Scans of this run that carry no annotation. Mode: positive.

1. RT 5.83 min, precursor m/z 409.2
409.2 <100>
314.3 <19>
290.4 <18>
327.5 <17>
246.9 <17>
269.9 <17>
125.0 <16>
229.1 <15>
169.4 <15>
292.9 <15>

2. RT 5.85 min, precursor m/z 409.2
409.2 <100>
353.8 <10>
161.0 <9>
310.9 <8>
297.3 <8>
256.7 <7>
350.9 <7>
113.0 <7>
316.3 <7>
195.1 <7>

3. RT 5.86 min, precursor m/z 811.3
425.1 <100>
426.1 <23>
427.1 <10>
425.2 <5>
428.1 <5>
138.1 <5>
284.5 <4>
713.7 <4>
293.7 <4>
389.1 <4>

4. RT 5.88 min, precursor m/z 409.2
409.2 <100>
289.1 <12>
48.4 <7>
308.9 <7>
319.9 <7>
245.1 <7>
166.9 <7>
282.9 <6>
330.4 <6>
179.0 <6>

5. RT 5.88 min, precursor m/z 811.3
425.1 <100>
426.1 <21>
427.1 <17>
410.2 <6>
110.2 <6>
264.3 <6>
622.7 <6>
618.7 <5>
174.9 <5>
428.1 <5>

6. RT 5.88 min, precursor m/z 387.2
105.1 <100>
103.1 <62>
121.1 <44>
106.1 <31>
338.4 <25>
121.1 <25>
102.6 <24>
77.1 <22>
105.1 <22>
336.9 <22>

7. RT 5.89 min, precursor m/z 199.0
175.0 <100>
139.0 <59>
157.0 <58>
141.0 <56>
121.0 <48>
159.0 <42>
158.0 <35>
176.0 <30>
135.9 <28>
121.9 <27>

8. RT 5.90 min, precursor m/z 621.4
621.4 <100>
410.2 <35>
583.8 <26>
507.1 <21>
526.3 <20>
280.9 <19>
618.4 <18>
436.1 <17>
381.3 <17>
606.8 <17>

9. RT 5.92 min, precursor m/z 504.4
310.3 <100>
353.3 <31>
113.0 <30>
121.1 <28>
486.3 <26>
292.3 <25>
393.3 <25>
466.3 <25>
256.9 <24>
322.2 <22>

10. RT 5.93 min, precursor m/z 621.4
621.4 <100>
621.5 <65>
309.9 <35>
275.2 <32>
409.2 <29>
616.4 <27>
306.2 <26>
478.8 <25>
205.1 <23>
308.2 <23>

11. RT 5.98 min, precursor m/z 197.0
177.0 <100>
157.0 <77>
121.0 <62>
157.0 <51>
122.9 <47>
141.0 <45>
140.0 <35>
143.0 <32>
149.0 <29>
50.5 <28>

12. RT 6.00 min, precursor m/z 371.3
268.3 <100>
233.4 <48>
199.0 <45>
336.9 <45>
179.1 <44>
146.7 <41>
224.9 <39>
149.1 <35>
240.9 <33>
316.9 <33>

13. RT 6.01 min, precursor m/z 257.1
198.9 <100>
237.0 <90>
211.1 <53>
168.9 <50>
253.0 <46>
134.1 <43>
196.9 <43>
234.9 <40>
217.9 <39>
184.9 <38>

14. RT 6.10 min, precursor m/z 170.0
116.9 <100>
134.9 <79>
136.0 <48>
107.0 <35>
116.0 <35>
80.7 <30>
133.5 <4>

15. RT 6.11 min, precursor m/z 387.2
175.0 <100>
121.5 <35>
276.1 <32>
86.6 <31>
158.9 <31>
332.1 <31>
135.1 <30>
191.2 <29>
357.0 <29>
176.0 <28>

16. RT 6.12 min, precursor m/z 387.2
175.0 <100>
231.1 <40>
220.9 <33>
336.9 <26>
328.9 <24>
335.9 <22>
319.9 <20>
65.8 <19>
260.9 <19>
214.3 <19>

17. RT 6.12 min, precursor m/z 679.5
679.5 <100>
195.1 <74>
225.1 <72>
151.6 <71>
628.9 <70>
470.3 <62>
196.4 <61>
425.1 <60>
151.2 <59>
289.2 <58>

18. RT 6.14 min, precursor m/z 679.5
679.5 <100>
512.1 <24>
187.1 <24>
293.7 <22>
153.1 <19>
165.1 <19>
151.1 <18>
349.9 <18>
610.1 <18>
655.8 <17>

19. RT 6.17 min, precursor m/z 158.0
134.0 <100>
125.0 <64>
98.0 <61>
144.0 <57>
143.0 <52>
134.9 <39>
137.1 <39>
138.9 <28>

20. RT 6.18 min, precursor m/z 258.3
218.9 <100>
252.9 <60>
150.0 <49>
256.3 <48>
58.8 <46>
236.9 <45>
239.1 <44>
51.8 <42>
199.9 <40>
179.0 <36>

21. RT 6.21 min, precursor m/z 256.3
234.9 <100>
256.3 <95>
253.0 <75>
198.9 <58>
232.0 <53>
161.9 <48>
221.9 <44>
62.5 <39>
216.9 <39>
232.9 <36>

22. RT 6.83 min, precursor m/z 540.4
283.3 <100>
340.3 <76>
123.1 <51>
341.3 <46>
366.3 <40>
102.1 <32>
505.3 <28>
284.3 <27>
211.1 <20>
149.1 <19>

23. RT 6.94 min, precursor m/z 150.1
133.1 <100>
107.9 <39>
59.9 <33>
134.1 <33>
120.1 <32>

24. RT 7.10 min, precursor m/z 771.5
771.5 <100>
227.0 <23>
158.4 <16>
177.6 <15>
525.4 <15>
611.6 <15>
251.1 <13>
222.1 <13>
297.7 <13>
437.2 <13>

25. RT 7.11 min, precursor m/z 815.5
815.5 <100>
622.2 <73>
293.1 <63>
741.0 <57>
130.0 <55>
554.7 <51>
505.3 <50>
812.0 <49>
502.8 <48>
331.2 <45>

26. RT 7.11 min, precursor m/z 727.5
727.5 <100>
250.4 <25>
542.0 <25>
410.3 <24>
287.2 <23>
447.4 <21>
614.8 <21>
586.3 <21>
349.2 <20>
543.8 <19>

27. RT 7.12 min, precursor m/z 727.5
727.5 <100>
727.8 <18>
198.9 <16>
233.0 <16>
251.1 <15>
496.8 <15>
48.4 <14>
171.1 <14>
338.0 <14>
238.1 <13>

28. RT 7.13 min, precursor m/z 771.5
771.5 <100>
403.3 <29>
48.2 <26>
127.0 <24>
214.7 <23>
312.9 <22>
159.0 <22>
288.1 <22>
209.1 <21>
391.2 <21>

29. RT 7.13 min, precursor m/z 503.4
503.4 <100>
177.1 <19>
306.9 <19>
324.9 <19>
438.2 <19>
311.3 <19>
443.3 <19>
109.1 <17>
300.9 <17>
403.0 <17>

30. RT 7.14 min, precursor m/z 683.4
683.4 <100>
291.2 <17>
419.2 <16>
415.7 <15>
667.8 <15>
219.1 <14>
453.4 <14>
264.1 <13>
391.2 <13>
111.0 <13>

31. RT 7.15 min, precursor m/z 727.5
727.5 <100>
702.5 <21>
663.4 <20>
387.2 <18>
302.2 <16>
322.9 <16>
464.3 <16>
119.5 <15>
393.3 <15>
259.1 <15>

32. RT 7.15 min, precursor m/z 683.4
683.4 <100>
171.1 <25>
179.8 <19>
215.1 <18>
218.1 <18>
345.2 <17>
601.0 <16>
243.1 <16>
141.1 <14>
546.3 <14>

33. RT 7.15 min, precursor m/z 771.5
226.9 <100>
771.5 <53>
771.5 <44>
67.9 <42>
253.5 <42>
701.4 <38>
246.1 <36>
375.3 <36>
362.9 <36>
165.7 <34>

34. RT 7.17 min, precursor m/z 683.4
683.4 <100>
681.4 <26>
135.0 <24>
683.5 <20>
349.1 <20>
98.8 <19>
404.8 <18>
199.1 <18>
624.1 <18>
683.6 <18>

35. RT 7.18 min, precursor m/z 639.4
639.4 <100>
553.3 <17>
636.9 <17>
371.2 <15>
207.8 <13>
349.3 <13>
139.1 <12>
584.4 <12>
163.0 <11>
113.1 <11>

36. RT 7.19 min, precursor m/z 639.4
639.4 <100>
553.3 <32>
171.1 <26>
169.4 <15>
509.8 <14>
554.3 <14>
147.0 <13>
580.4 <13>
210.1 <13>
532.7 <13>

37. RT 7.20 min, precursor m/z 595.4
595.4 <100>
554.4 <19>
523.3 <16>
444.7 <15>
186.1 <15>
523.3 <14>
408.8 <14>
120.0 <13>
253.0 <13>
347.9 <13>

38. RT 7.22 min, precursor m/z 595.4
595.4 <100>
595.5 <22>
62.4 <16>
187.6 <16>
443.9 <15>
463.3 <14>
102.8 <14>
489.3 <14>
220.9 <13>
271.2 <13>

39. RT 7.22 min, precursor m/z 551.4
551.4 <100>
50.6 <17>
465.3 <16>
202.9 <16>
220.0 <15>
548.3 <15>
417.4 <15>
249.1 <14>
450.1 <14>
81.0 <14>

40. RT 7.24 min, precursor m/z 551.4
551.4 <100>
466.2 <31>
465.2 <21>
218.1 <14>
83.2 <14>
367.5 <13>
111.0 <13>
199.1 <13>
258.9 <12>
383.1 <12>

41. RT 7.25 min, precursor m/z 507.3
507.3 <100>
421.2 <12>
189.1 <11>
459.4 <11>
153.1 <10>
155.1 <10>
178.1 <10>
333.1 <10>
395.0 <9>
171.1 <9>

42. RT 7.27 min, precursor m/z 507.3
507.3 <100>
171.1 <34>
421.2 <23>
505.3 <17>
155.1 <15>
313.3 <13>
130.4 <11>
139.1 <11>
507.2 <11>
277.8 <11>

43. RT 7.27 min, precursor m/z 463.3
463.3 <100>
186.1 <16>
156.1 <10>
160.0 <8>
325.1 <7>
111.0 <7>
112.0 <7>
377.2 <7>
374.8 <7>
452.3 <6>

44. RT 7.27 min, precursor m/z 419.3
419.3 <100>
155.1 <28>
281.0 <21>
354.5 <20>
260.3 <19>
293.1 <17>
308.9 <17>
161.1 <16>
350.7 <16>
108.1 <14>

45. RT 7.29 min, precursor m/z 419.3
419.3 <100>
293.1 <13>
334.2 <9>
250.5 <8>
106.3 <7>
215.1 <7>
130.1 <7>
271.6 <7>
121.1 <7>
127.0 <6>

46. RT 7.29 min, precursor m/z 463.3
463.3 <100>
377.2 <15>
458.4 <9>
407.5 <8>
223.1 <8>
329.0 <7>
418.3 <7>
215.1 <6>
231.1 <6>
188.1 <6>

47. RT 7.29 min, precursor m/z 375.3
375.3 <100>
375.2 <25>
375.1 <14>
146.4 <13>
197.1 <13>
171.1 <13>
85.3 <13>
255.0 <12>
265.2 <12>
293.2 <12>

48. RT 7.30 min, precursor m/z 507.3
507.3 <100>
505.3 <24>
253.7 <19>
280.9 <19>
445.2 <19>
171.1 <18>
142.1 <18>
98.0 <17>
223.9 <17>
505.3 <17>

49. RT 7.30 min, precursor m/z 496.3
496.3 <100>
242.9 <51>
378.2 <38>
339.2 <37>
493.3 <37>
121.2 <36>
221.0 <36>
250.2 <36>
317.2 <36>
289.9 <35>

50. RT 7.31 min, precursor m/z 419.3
419.3 <100>
417.4 <19>
222.9 <16>
171.1 <12>
251.1 <11>
333.2 <10>
390.5 <10>
155.1 <9>
322.9 <9>
337.2 <9>

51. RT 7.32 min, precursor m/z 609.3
609.3 <100>
584.7 <19>
417.3 <19>
551.0 <17>
252.4 <16>
256.9 <15>
564.7 <15>
568.9 <14>
184.1 <13>
305.2 <13>

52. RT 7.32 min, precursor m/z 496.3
496.3 <100>
159.0 <40>
333.0 <26>
121.1 <22>
196.1 <22>
111.1 <22>
331.2 <21>
321.2 <20>
428.2 <20>
246.7 <19>

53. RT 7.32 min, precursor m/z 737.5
737.5 <100>
218.1 <28>
697.2 <27>
136.0 <26>
363.3 <26>
465.8 <24>
343.2 <23>
239.1 <22>
262.9 <22>
263.1 <21>

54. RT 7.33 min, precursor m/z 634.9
226.9 <100>
305.2 <42>
331.2 <39>
159.0 <31>
208.1 <29>
183.9 <27>
573.4 <27>
579.7 <27>
594.4 <24>
135.0 <22>

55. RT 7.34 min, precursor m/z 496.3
496.3 <100>
159.0 <93>
170.1 <45>
79.4 <41>
226.9 <41>
425.3 <41>
258.1 <40>
224.1 <38>
308.9 <38>
204.1 <37>

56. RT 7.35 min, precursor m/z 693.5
693.5 <100>
220.9 <38>
529.7 <32>
223.1 <29>
564.7 <28>
188.1 <27>
205.1 <27>
267.1 <26>
268.8 <25>
414.9 <25>

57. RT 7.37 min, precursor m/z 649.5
649.4 <100>
171.1 <48>
309.0 <47>
227.0 <46>
264.8 <44>
517.3 <44>
141.0 <43>
538.2 <43>
441.8 <43>
455.4 <43>

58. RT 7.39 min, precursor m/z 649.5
649.5 <100>
240.9 <32>
645.1 <23>
438.3 <23>
230.9 <21>
491.6 <20>
149.0 <20>
256.4 <19>
306.6 <19>
321.2 <19>

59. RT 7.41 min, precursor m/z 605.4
605.4 <100>
242.9 <23>
112.8 <23>
240.2 <22>
291.2 <22>
447.7 <21>
226.9 <21>
435.2 <21>
418.2 <20>
469.2 <19>

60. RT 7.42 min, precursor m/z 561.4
561.4 <100>
288.9 <45>
240.9 <32>
157.8 <31>
486.3 <31>
151.0 <29>
220.9 <29>
475.3 <28>
117.1 <27>
223.9 <27>

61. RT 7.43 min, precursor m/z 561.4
561.4 <100>
220.9 <18>
506.6 <18>
70.8 <16>
246.9 <16>
235.4 <16>
156.1 <15>
561.7 <15>
284.1 <15>
181.1 <14>

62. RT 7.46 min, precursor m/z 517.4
517.4 <100>
235.1 <21>
515.3 <21>
316.8 <14>
313.7 <14>
173.1 <13>
247.2 <13>
236.1 <13>
492.7 <13>
347.2 <12>

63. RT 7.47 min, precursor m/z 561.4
561.4 <100>
525.9 <65>
561.3 <52>
271.0 <35>
357.2 <35>
109.1 <34>
558.0 <34>
221.9 <34>
270.1 <31>
73.5 <30>

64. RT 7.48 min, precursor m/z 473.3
473.3 <100>
467.9 <15>
116.0 <15>
159.0 <13>
385.3 <13>
457.3 <12>
377.1 <11>
377.2 <11>
381.8 <11>
371.4 <10>

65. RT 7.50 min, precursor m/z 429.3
429.3 <100>
304.1 <18>
343.3 <18>
54.4 <17>
344.4 <17>
329.3 <16>
136.1 <15>
159.0 <15>
253.0 <15>
292.2 <13>

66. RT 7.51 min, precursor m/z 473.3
473.3 <100>
339.1 <37>
133.6 <36>
473.3 <36>
95.1 <35>
405.2 <33>
473.2 <33>
249.2 <32>
366.8 <32>
166.1 <31>

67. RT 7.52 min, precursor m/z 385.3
385.3 <100>
276.2 <12>
302.1 <12>
385.2 <12>
317.0 <12>
328.7 <12>
291.3 <11>
297.2 <10>
326.3 <9>
385.1 <9>

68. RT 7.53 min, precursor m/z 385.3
385.3 <100>
217.0 <14>
385.0 <14>
317.2 <13>
93.1 <12>
270.0 <12>
278.3 <9>
324.3 <8>
186.8 <6>

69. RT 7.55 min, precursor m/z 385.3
385.3 <100>
188.1 <29>
156.4 <27>
141.0 <26>
317.2 <25>
310.2 <22>
181.1 <21>
359.3 <19>
360.8 <18>

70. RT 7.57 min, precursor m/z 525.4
525.3 <100>
221.1 <15>
221.1 <13>
322.9 <13>
72.4 <12>
234.5 <12>
302.9 <12>
389.3 <12>
523.4 <12>
287.3 <11>

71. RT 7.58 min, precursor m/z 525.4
525.4 <100>
484.3 <32>
319.7 <30>
523.3 <29>
175.1 <28>
293.2 <27>
125.1 <27>
185.9 <27>
300.9 <26>
135.1 <25>

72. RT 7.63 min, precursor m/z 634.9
227.0 <100>
159.0 <50>
158.1 <32>
311.3 <32>
633.4 <31>
598.8 <26>
631.4 <26>
226.9 <26>
315.2 <26>
535.8 <26>

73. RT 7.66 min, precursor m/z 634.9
159.0 <100>
227.0 <76>
373.2 <55>
598.4 <55>
634.8 <53>
329.2 <52>
135.4 <50>
75.3 <49>
213.1 <49>
228.0 <49>

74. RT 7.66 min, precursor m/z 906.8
227.0 <100>
430.9 <52>
906.9 <41>
362.9 <39>
483.8 <36>
305.1 <35>
195.1 <34>
64.2 <34>
428.8 <34>
667.2 <33>

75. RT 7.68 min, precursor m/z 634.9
159.0 <100>
227.0 <62>
579.4 <41>
635.1 <37>
307.2 <34>
91.0 <33>
239.0 <32>
555.0 <32>
582.9 <31>
103.7 <29>

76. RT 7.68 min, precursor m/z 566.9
227.0 <100>
159.0 <95>
371.2 <33>
135.0 <30>
218.9 <28>
66.1 <27>
283.3 <26>
392.9 <26>
565.4 <25>
122.0 <25>

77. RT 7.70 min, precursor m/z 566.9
227.0 <100>
249.1 <34>
189.1 <28>
156.9 <27>
527.2 <23>
397.2 <23>
76.2 <22>
227.6 <21>
228.0 <21>
567.3 <21>

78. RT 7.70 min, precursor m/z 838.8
227.0 <100>
159.0 <25>
430.9 <24>
362.9 <23>
579.5 <20>
333.2 <19>
295.9 <19>
662.7 <19>
490.3 <18>
177.1 <17>

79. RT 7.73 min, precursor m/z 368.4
368.4 <100>
125.0 <21>
327.1 <19>
57.9 <18>
161.9 <16>
260.2 <16>
139.0 <14>
117.0 <13>
283.0 <13>
357.5 <12>

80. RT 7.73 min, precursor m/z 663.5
663.5 <100>
403.4 <56>
645.1 <44>
159.0 <42>
311.3 <42>
193.1 <39>
366.2 <36>
500.8 <36>
305.2 <36>
367.2 <36>

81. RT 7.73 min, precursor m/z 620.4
620.4 <100>
618.5 <49>
365.2 <38>
618.4 <38>
148.0 <34>
159.0 <34>
373.2 <34>
275.7 <33>
566.2 <33>
465.2 <31>

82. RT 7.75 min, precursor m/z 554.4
554.4 <100>
362.9 <22>
554.4 <22>
287.2 <21>
551.3 <21>
203.2 <20>
290.9 <20>
117.1 <20>
109.1 <19>
211.1 <19>

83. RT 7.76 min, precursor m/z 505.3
505.3 <100>
422.1 <38>
174.8 <35>
156.0 <33>
262.9 <33>
300.9 <31>
427.3 <30>
429.3 <29>
469.2 <29>
115.1 <28>

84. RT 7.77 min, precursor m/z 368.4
368.4 <100>
220.1 <19>
368.5 <19>
171.7 <17>
324.3 <16>
162.7 <14>
193.7 <14>
215.7 <13>
300.9 <13>
307.2 <10>

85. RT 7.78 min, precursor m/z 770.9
227.0 <100>
159.0 <43>
518.3 <30>
738.0 <23>
219.1 <22>
769.2 <21>
771.0 <20>
141.5 <19>
440.6 <19>
573.5 <19>

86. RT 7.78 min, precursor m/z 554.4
554.4 <100>
450.9 <81>
216.9 <70>
155.1 <69>
551.4 <69>
298.9 <66>
162.9 <58>
554.4 <58>
337.2 <57>
550.8 <57>

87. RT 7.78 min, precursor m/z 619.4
619.4 <100>
355.2 <89>
481.1 <84>
473.8 <63>
575.0 <63>
579.9 <62>
88.6 <61>
113.1 <60>
554.9 <57>
139.1 <55>

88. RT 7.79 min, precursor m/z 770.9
159.0 <100>
226.9 <79>
470.8 <34>
271.1 <32>
362.9 <30>
149.6 <27>
220.1 <27>
599.5 <27>
69.9 <27>
230.9 <27>

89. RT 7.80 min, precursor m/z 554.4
554.4 <100>
159.0 <26>
90.0 <23>
265.2 <22>
506.4 <22>
376.3 <20>
244.9 <20>
400.2 <20>
415.2 <20>
463.5 <20>

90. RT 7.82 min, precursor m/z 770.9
227.0 <100>
362.9 <51>
461.0 <34>
161.0 <29>
159.0 <28>
494.5 <27>
186.0 <26>
430.8 <25>
599.5 <25>
87.0 <24>

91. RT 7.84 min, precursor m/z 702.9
159.0 <100>
226.9 <81>
700.5 <57>
507.8 <41>
677.1 <37>
165.9 <36>
487.5 <36>
587.7 <35>
141.4 <33>
151.1 <33>

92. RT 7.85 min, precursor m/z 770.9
227.0 <100>
159.0 <36>
362.9 <24>
531.3 <19>
402.8 <18>
409.2 <18>
503.2 <18>
291.2 <16>
228.0 <16>
415.3 <15>

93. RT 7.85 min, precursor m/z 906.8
227.0 <100>
362.9 <87>
294.9 <48>
253.2 <45>
430.9 <45>
159.0 <43>
494.2 <43>
905.2 <42>
284.3 <38>
529.3 <38>

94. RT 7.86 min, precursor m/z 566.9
159.0 <100>
227.0 <66>
228.0 <23>
564.4 <22>
226.9 <21>
162.9 <19>
78.7 <18>
77.4 <17>
111.9 <16>
163.1 <16>

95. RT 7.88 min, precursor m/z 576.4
576.4 <100>
460.9 <28>
371.2 <21>
517.4 <20>
558.5 <20>
485.4 <19>
151.1 <19>
141.0 <18>
552.0 <18>
322.1 <17>

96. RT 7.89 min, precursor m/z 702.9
226.9 <100>
159.0 <57>
362.9 <23>
320.9 <20>
356.9 <19>
502.4 <19>
157.0 <18>
159.0 <18>
639.6 <18>
658.4 <18>

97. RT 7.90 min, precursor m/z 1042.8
227.0 <100>
430.9 <63>
159.0 <50>
426.3 <42>
63.1 <41>
535.3 <37>
815.6 <37>
565.4 <36>
883.7 <34>
323.2 <34>

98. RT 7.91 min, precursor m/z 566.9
227.0 <100>
500.3 <49>
395.2 <33>
323.9 <32>
223.1 <32>
235.1 <31>
146.2 <30>
532.8 <30>
91.0 <30>
207.1 <29>

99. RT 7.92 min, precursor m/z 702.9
659.3 <100>
660.3 <58>
226.9 <30>
159.0 <26>
661.3 <25>
662.3 <13>
659.4 <13>
228.5 <12>
659.4 <11>
406.0 <9>

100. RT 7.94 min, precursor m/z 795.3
659.3 <100>
660.3 <36>
659.4 <20>
226.9 <20>
727.3 <16>
168.0 <14>
795.5 <13>
109.1 <11>
795.6 <11>
677.3 <10>

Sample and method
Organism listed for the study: Actinomyces
MS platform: maXis
Title: ICBG Stuffs Upload
Keywords: proteomics
MassIVE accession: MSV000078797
